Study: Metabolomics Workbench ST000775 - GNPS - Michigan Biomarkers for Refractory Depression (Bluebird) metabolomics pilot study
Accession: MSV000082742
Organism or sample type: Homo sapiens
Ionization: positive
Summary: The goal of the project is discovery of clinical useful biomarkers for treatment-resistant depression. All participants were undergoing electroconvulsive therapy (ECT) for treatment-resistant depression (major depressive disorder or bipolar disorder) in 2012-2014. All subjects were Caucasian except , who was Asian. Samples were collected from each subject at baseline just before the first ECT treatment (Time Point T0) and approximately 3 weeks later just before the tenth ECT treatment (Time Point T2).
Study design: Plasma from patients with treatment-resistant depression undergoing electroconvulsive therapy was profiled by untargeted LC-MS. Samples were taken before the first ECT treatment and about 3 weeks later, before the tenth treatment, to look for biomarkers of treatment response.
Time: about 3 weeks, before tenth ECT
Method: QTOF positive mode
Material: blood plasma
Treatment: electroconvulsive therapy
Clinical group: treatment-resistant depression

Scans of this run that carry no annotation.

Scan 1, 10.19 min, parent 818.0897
strong, >20%: 518.529, 800.785, 520.543, 800.747 | medium, 5-20%: 252.264, 782.695, 538.548, 521.458, 782.716, 184.075

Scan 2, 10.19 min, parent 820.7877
strong, >20%: 547.471, 523.471, 575.502, 521.456, 549.488, 603.534, 577.518 | medium, 5-20%: 803.713, 519.442, 818.104

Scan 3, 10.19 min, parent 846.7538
strong, >20%: 549.484, 601.515, 547.469, 573.484, 575.499, 846.748, 829.724 | medium, 5-20%: 263.238, 811.716, 603.529

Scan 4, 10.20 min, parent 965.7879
strong, >20%: 429.371, 488.432, 430.379, 445.369 | medium, 5-20%: 59.063, 503.417 | weak, <5%: 504.431

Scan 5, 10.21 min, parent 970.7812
strong, >20%: 970.775 | medium, 5-20%: 625.518, 623.501 | weak, <5%: 845.547, 649.517, 905.640, 621.308, 697.543, 875.580, 935.661

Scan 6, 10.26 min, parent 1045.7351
strong, >20%: 851.713 | medium, 5-20%: 1045.727, 872.771, 878.739 | weak, <5%: 903.737, 877.705, 873.774, 575.500, 191.160

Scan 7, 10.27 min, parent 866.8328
strong, >20%: 866.825 | medium, 5-20%: 586.587, 264.270 | weak, <5%: 610.589, 584.563, 579.524, 578.532, 262.249, 808.592, 577.500

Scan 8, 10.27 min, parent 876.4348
strong, >20%: 577.509, 578.514, 601.509, 602.514, 576.501, 859.747, 579.514, 603.519, 575.496, 858.752

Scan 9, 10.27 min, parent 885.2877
strong, >20%: 885.282, 866.840, 580.826, 612.887, 581.833 | medium, 5-20%: 867.843, 563.505, 613.893, 586.598, 264.269

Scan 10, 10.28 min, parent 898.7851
strong, >20%: 599.499, 601.514, 881.752, 898.778, 603.528 | medium, 5-20%: 863.745, 263.237, 339.290, 603.124, 337.274

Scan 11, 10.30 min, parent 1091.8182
strong, >20%: 237.084, 1091.815 | medium, 5-20%: 195.036 | weak, <5%: 903.725, 116.970

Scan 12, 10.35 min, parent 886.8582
strong, >20%: 589.518, 601.518, 587.503, 599.503, 869.760 | medium, 5-20%: 591.533, 603.533, 851.746, 883.938, 263.239

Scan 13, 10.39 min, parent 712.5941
strong, >20%: 369.351, 712.603, 367.338 | weak, <5%: 695.555, 161.131, 233.227, 147.118, 215.183, 257.235, 439.378

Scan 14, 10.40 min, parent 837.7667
strong, >20%: 837.761 | medium, 5-20%: 564.504, 538.494, 578.521, 537.483, 563.504, 577.514 | weak, <5%: 550.487, 549.483, 592.526

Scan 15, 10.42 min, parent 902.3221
strong, >20%: 602.521, 601.516, 604.537, 603.527, 902.324 | medium, 5-20%: 597.857, 605.541, 884.779, 579.528, 885.779

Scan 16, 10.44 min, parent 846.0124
strong, >20%: 546.566, 828.821, 369.349, 828.796, 548.495, 573.498, 548.555, 600.511 | medium, 5-20%: 566.599, 550.499

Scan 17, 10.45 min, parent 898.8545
strong, >20%: 577.521, 599.505, 625.520, 881.761 | medium, 5-20%: 601.522, 287.238, 339.292, 313.275, 269.228, 203.181

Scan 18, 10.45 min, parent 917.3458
strong, >20%: 612.885, 613.892, 917.343, 611.882 | medium, 5-20%: 614.899 | weak, <5%: 610.909, 914.405

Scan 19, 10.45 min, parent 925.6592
strong, >20%: 604.539, 603.536, 908.778, 626.523, 625.518, 628.540, 624.508 | medium, 5-20%: 652.540, 578.521, 623.503

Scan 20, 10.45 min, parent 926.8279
strong, >20%: 605.543, 604.541, 909.786, 627.527, 626.523, 603.536, 625.514, 629.544, 628.535 | medium, 5-20%: 624.506

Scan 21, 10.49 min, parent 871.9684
strong, >20%: 572.578, 574.596, 575.495, 854.839, 600.609, 598.498 | medium, 5-20%: 576.516, 574.503, 599.518, 598.576

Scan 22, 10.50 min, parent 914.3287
strong, >20%: 914.323, 610.873, 609.866, 611.879, 612.885 | medium, 5-20%: 613.890, 608.859 | weak, <5%: 895.866, 614.899, 601.516

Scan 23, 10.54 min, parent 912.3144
strong, >20%: 912.313, 608.861, 607.853, 609.865 | medium, 5-20%: 610.867, 894.862, 611.878, 591.535, 612.883, 905.752

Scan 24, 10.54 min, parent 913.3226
strong, >20%: 913.319, 609.865, 608.856, 610.868 | medium, 5-20%: 611.876, 612.881, 894.860, 895.865 | weak, <5%: 591.531, 613.891

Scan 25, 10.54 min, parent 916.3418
strong, >20%: 916.337, 611.878, 612.885, 613.890 | medium, 5-20%: 610.873 | weak, <5%: 614.891, 913.413

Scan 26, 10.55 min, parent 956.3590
strong, >20%: 956.358 | medium, 5-20%: 59.063 | weak, <5%: 100.114, 938.796, 939.775, 671.519, 601.512, 83.085

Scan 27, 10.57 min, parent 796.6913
strong, >20%: 796.701, 523.472 | medium, 5-20%: 100.113, 551.503, 537.489, 367.196, 368.194 | weak, <5%: 184.071, 761.765, 738.664

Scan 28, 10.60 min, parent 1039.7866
strong, >20%: 881.761, 195.035 | medium, 5-20%: 877.795, 578.523, 986.769, 1004.770, 957.799 | weak, <5%: 1004.832, 855.762, 577.514

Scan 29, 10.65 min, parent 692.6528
strong, >20%: 370.356, 371.360, 369.353 | weak, <5%: 161.133, 675.595, 147.117, 162.135

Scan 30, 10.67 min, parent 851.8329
strong, >20%: 578.523, 552.508, 577.520, 551.504 | weak, <5%: 550.490, 606.552, 834.763, 580.537, 549.489

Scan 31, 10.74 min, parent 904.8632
strong, >20%: 605.542, 604.538, 603.528, 607.559, 602.522, 606.554, 575.501 | medium, 5-20%: 631.565, 887.797, 601.520

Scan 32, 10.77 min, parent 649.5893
strong, >20%: 649.589, 369.350 | medium, 5-20%: 361.310, 373.311 | weak, <5%: 243.207, 301.292, 341.318, 259.242, 387.328, 203.176

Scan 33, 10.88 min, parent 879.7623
strong, >20%: 606.553, 578.521, 580.536, 577.518, 579.533, 605.549 | weak, <5%: 862.788, 876.998

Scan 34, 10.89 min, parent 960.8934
strong, >20%: 737.639, 943.810, 100.113 | medium, 5-20%: 673.514, 925.789, 645.520, 415.355

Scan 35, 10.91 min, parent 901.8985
strong, >20%: 602.522, 602.624, 604.537, 601.519, 603.539 | medium, 5-20%: 884.780, 884.888, 884.847, 252.270, 600.497

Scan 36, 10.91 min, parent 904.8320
strong, >20%: 605.547, 904.827, 603.532, 607.562 | medium, 5-20%: 631.565, 577.519, 887.807, 575.502 | weak, <5%: 901.921, 265.253

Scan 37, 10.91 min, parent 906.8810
strong, >20%: 607.560, 605.544, 577.519, 606.554, 633.581, 604.539 | medium, 5-20%: 603.536, 889.810, 608.568, 609.571

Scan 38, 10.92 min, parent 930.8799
strong, >20%: 631.565, 603.535, 633.581, 601.520, 629.550 | medium, 5-20%: 913.820, 605.549, 657.582, 575.502 | weak, <5%: 927.863

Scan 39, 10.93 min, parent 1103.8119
strong, >20%: 909.786, 1103.797, 1008.590 | medium, 5-20%: 1103.826, 217.026, 1022.588, 1086.676, 195.032, 1022.617, 936.564

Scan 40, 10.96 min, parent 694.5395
strong, >20%: 397.383, 579.535 | medium, 5-20%: 694.537 | weak, <5%: 161.131

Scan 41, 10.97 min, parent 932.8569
strong, >20%: 932.861, 633.580, 603.532 | medium, 5-20%: 635.594, 631.565 | weak, <5%: 632.567, 605.538, 634.594, 604.539, 915.822

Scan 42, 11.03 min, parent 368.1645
strong, >20%: 333.271, 307.984, 195.040, 333.219, 196.040, 161.851, 227.174, 116.966, 351.182, 351.280

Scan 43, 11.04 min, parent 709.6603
strong, >20%: 709.662, 59.063 | weak, <5%: 410.393, 692.446, 133.085, 237.087, 195.041, 295.703, 409.360, 195.031

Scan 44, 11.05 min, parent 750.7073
strong, >20%: 750.715, 100.114 | medium, 5-20%: 370.356, 369.362, 382.234, 322.211 | weak, <5%: 381.232, 715.585, 369.342, 321.209

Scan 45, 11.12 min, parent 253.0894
strong, >20%: 195.037, 116.969, 59.063 | medium, 5-20%: 253.090, 134.979 | weak, <5%: 152.989, 88.938, 193.003, 114.953

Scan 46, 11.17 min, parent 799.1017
strong, >20%: 411.047, 217.018, 605.073 | medium, 5-20%: 799.103 | weak, <5%: 393.037, 587.055

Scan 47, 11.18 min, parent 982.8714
strong, >20%: 982.873 | medium, 5-20%: 601.520, 685.612, 683.603 | weak, <5%: 965.856, 661.619, 788.630, 788.589, 603.539, 787.617

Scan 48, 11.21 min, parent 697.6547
strong, >20%: 697.663, 397.380, 59.062, 398.377, 398.398, 580.523, 582.549, 369.350, 582.518 | medium, 5-20%: 329.247

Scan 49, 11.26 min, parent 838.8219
strong, >20%: 565.552, 537.525 | medium, 5-20%: 551.502, 821.794, 579.536, 593.583 | weak, <5%: 780.559, 778.607, 761.517

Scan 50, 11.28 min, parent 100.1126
strong, >20%: 55.057, 83.087, 100.114 | weak, <5%: 53.042

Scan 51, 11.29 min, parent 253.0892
strong, >20%: 195.036, 116.969, 59.063 | medium, 5-20%: 253.088, 134.978 | weak, <5%: 114.952, 88.937, 152.988, 193.002

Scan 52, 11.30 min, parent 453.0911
strong, >20%: 259.065, 217.019, 453.096

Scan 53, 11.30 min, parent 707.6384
strong, >20%: 59.064, 649.517, 648.550, 647.906 | medium, 5-20%: 690.546, 647.588, 630.534, 622.991, 543.818, 423.303

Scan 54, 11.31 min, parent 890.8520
strong, >20%: 890.841, 591.569, 593.583, 617.583 | medium, 5-20%: 603.539, 589.556, 873.828, 619.600, 575.492 | weak, <5%: 645.624

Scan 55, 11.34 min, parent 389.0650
strong, >20%: 195.036, 116.968, 371.054 | medium, 5-20%: 389.065 | weak, <5%: 134.978

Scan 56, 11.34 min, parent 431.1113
strong, >20%: 237.084, 195.036 | medium, 5-20%: 116.968, 431.111 | weak, <5%: 134.979

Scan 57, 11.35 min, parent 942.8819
strong, >20%: 645.615, 643.599, 925.849, 669.617 | medium, 5-20%: 647.634, 671.632, 599.502, 601.510 | weak, <5%: 369.353, 575.499

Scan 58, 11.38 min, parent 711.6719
strong, >20%: 59.063 | medium, 5-20%: 694.563, 607.107, 510.988, 564.489, 528.473, 608.032

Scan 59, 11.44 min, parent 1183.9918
strong, >20%: 1183.991, 429.373, 445.367 | weak, <5%: 503.423, 430.378

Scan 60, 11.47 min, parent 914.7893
strong, >20%: 914.795, 486.430 | medium, 5-20%: 165.091, 429.373 | weak, <5%: 205.121

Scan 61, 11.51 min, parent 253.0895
strong, >20%: 195.037, 116.969, 59.063 | medium, 5-20%: 253.090, 134.978 | weak, <5%: 152.988, 88.937, 114.953, 193.003

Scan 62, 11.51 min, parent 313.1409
strong, >20%: 149.024, 91.055, 313.141, 205.085 | medium, 5-20%: 269.033, 105.031, 295.089, 59.063, 284.088, 226.998

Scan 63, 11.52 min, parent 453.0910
strong, >20%: 259.065, 217.019, 453.093

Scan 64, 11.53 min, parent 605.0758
strong, >20%: 217.018, 411.047 | medium, 5-20%: 605.077

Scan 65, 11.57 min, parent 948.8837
strong, >20%: 948.878, 649.595 | medium, 5-20%: 651.609, 677.640, 369.352, 675.627 | weak, <5%: 549.485, 691.655, 931.849, 535.471

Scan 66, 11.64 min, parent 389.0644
strong, >20%: 195.036, 116.968, 371.054 | medium, 5-20%: 389.065 | weak, <5%: 134.979

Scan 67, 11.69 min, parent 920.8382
strong, >20%: 623.574, 920.845 | medium, 5-20%: 647.579, 369.354, 647.622 | weak, <5%: 535.480, 367.334, 780.536, 257.239, 649.602

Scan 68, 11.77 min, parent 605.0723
strong, >20%: 217.018, 411.046 | medium, 5-20%: 605.074

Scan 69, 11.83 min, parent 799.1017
strong, >20%: 411.046, 217.018, 605.073 | medium, 5-20%: 799.103 | weak, <5%: 587.063, 393.036

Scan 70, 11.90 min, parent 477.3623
strong, >20%: 417.059, 59.063, 195.036, 217.020, 460.280, 283.226, 223.026, 357.003, 442.324, 269.034

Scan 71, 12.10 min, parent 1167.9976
strong, >20%: 429.373, 1167.999, 445.367 | medium, 5-20%: 503.420 | weak, <5%: 430.381

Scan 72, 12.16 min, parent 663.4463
strong, >20%: 663.453, 607.390, 495.265, 551.328 | medium, 5-20%: 439.200 | weak, <5%: 217.018, 383.143, 469.334, 455.014, 369.346

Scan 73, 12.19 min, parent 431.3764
strong, >20%: 237.083, 195.036 | medium, 5-20%: 116.968, 431.379 | weak, <5%: 134.979

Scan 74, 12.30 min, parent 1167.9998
strong, >20%: 429.373, 1168.000, 445.368 | weak, <5%: 503.420, 430.382

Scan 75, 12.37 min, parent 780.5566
strong, >20%: 780.552 | medium, 5-20%: 721.477, 597.485, 745.625 | weak, <5%: 744.460, 575.505, 509.455, 475.335, 521.456, 763.621

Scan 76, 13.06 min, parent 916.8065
strong, >20%: 916.813 | medium, 5-20%: 722.469, 821.473 | weak, <5%: 59.062, 722.509, 881.548, 617.513, 851.535, 839.458, 831.642

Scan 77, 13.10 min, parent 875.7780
strong, >20%: 875.783 | medium, 5-20%: 576.507, 602.523, 578.521, 575.501, 577.518 | weak, <5%: 601.513, 858.752, 604.541, 59.063

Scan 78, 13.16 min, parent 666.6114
strong, >20%: 369.353, 666.620 | weak, <5%: 161.133, 147.117

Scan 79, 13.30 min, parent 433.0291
strong, >20%: 239.000, 433.028, 195.036 | medium, 5-20%: 239.089, 238.086, 217.019, 345.059, 263.055, 237.082, 314.985

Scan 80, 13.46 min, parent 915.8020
strong, >20%: 915.810 | medium, 5-20%: 721.487 | weak, <5%: 59.062, 721.552, 855.470, 253.091, 830.581, 195.038

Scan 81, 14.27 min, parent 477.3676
strong, >20%: 477.373, 417.055, 59.063, 195.035 | medium, 5-20%: 217.019, 416.984, 314.984, 372.940, 283.220, 345.091

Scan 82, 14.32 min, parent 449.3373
strong, >20%: 449.344, 59.063 | medium, 5-20%: 195.037, 197.042, 239.002, 116.970, 345.001, 361.031, 387.093, 196.039

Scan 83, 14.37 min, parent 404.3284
strong, >20%: 369.301 | medium, 5-20%: 59.062, 387.327, 341.310, 363.076 | weak, <5%: 387.296, 240.002, 299.915, 343.972, 210.162

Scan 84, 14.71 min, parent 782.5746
strong, >20%: 782.570 | medium, 5-20%: 184.073 | weak, <5%: 723.490, 537.490, 523.471, 509.454, 599.503, 747.624, 744.464, 780.077

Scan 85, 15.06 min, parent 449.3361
strong, >20%: 449.342, 59.063 | medium, 5-20%: 195.035, 387.086, 388.986, 232.985, 238.998, 368.336, 196.038 | weak, <5%: 254.093

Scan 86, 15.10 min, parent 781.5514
strong, >20%: 781.551 | medium, 5-20%: 722.472, 743.459, 598.490, 721.467, 721.246 | weak, <5%: 746.609, 722.514, 510.465, 576.501

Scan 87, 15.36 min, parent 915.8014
strong, >20%: 915.806 | medium, 5-20%: 721.492, 59.063 | weak, <5%: 253.090, 721.450, 195.038, 721.549, 624.866, 855.869, 833.580

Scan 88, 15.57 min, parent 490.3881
strong, >20%: 490.391, 237.084, 238.087, 100.112, 195.036, 196.041 | medium, 5-20%: 296.142, 295.137, 116.968, 455.362

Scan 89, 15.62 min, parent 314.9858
strong, >20%: 314.989, 256.967, 232.992, 254.975 | medium, 5-20%: 227.025, 255.001, 98.977, 298.279, 194.960, 159.038

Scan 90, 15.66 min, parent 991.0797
strong, >20%: 603.028, 797.058, 973.080 | medium, 5-20%: 991.091 | weak, <5%: 930.931, 908.755, 931.061, 826.989, 427.020, 905.763

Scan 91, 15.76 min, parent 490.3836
strong, >20%: 238.085, 237.083, 100.113, 195.036, 196.037, 296.143 | medium, 5-20%: 455.342, 342.006, 116.968, 254.094

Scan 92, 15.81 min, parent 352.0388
strong, >20%: 232.983, 293.005, 148.889, 146.873 | medium, 5-20%: 250.993, 352.043, 311.020, 292.021 | weak, <5%: 232.923, 335.281

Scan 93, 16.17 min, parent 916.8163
strong, >20%: 916.818 | medium, 5-20%: 821.477 | weak, <5%: 59.062, 851.529, 722.501, 722.527, 856.527, 881.593, 309.289, 881.565

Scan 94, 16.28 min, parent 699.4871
strong, >20%: 699.493, 601.514, 579.536 | weak, <5%: 595.130, 639.172, 682.541, 639.152, 120.964, 595.209, 429.227

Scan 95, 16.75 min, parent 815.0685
strong, >20%: 603.030, 621.039, 797.057, 427.013, 815.066 | medium, 5-20%: 445.020, 232.989 | weak, <5%: 184.075, 324.904, 650.849

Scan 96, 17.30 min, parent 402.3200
strong, >20%: 256.964, 341.944, 385.303, 281.959, 237.969, 257.002, 214.954 | medium, 5-20%: 283.263, 342.093, 385.208

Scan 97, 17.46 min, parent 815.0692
strong, >20%: 603.031, 621.043, 797.062, 427.013, 815.067 | medium, 5-20%: 445.022 | weak, <5%: 232.987, 324.911, 184.073, 755.033

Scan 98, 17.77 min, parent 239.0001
strong, >20%: 239.001, 116.969, 197.042 | medium, 5-20%: 180.978, 163.076, 105.034, 196.037 | weak, <5%: 117.970, 80.948, 114.950

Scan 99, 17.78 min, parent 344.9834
strong, >20%: 262.982, 344.985, 181.014, 104.992 | medium, 5-20%: 328.078, 180.978, 199.025, 225.006, 241.073 | weak, <5%: 243.018

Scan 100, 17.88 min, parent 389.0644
strong, >20%: 195.036, 116.968, 371.055 | medium, 5-20%: 389.065 | weak, <5%: 134.979
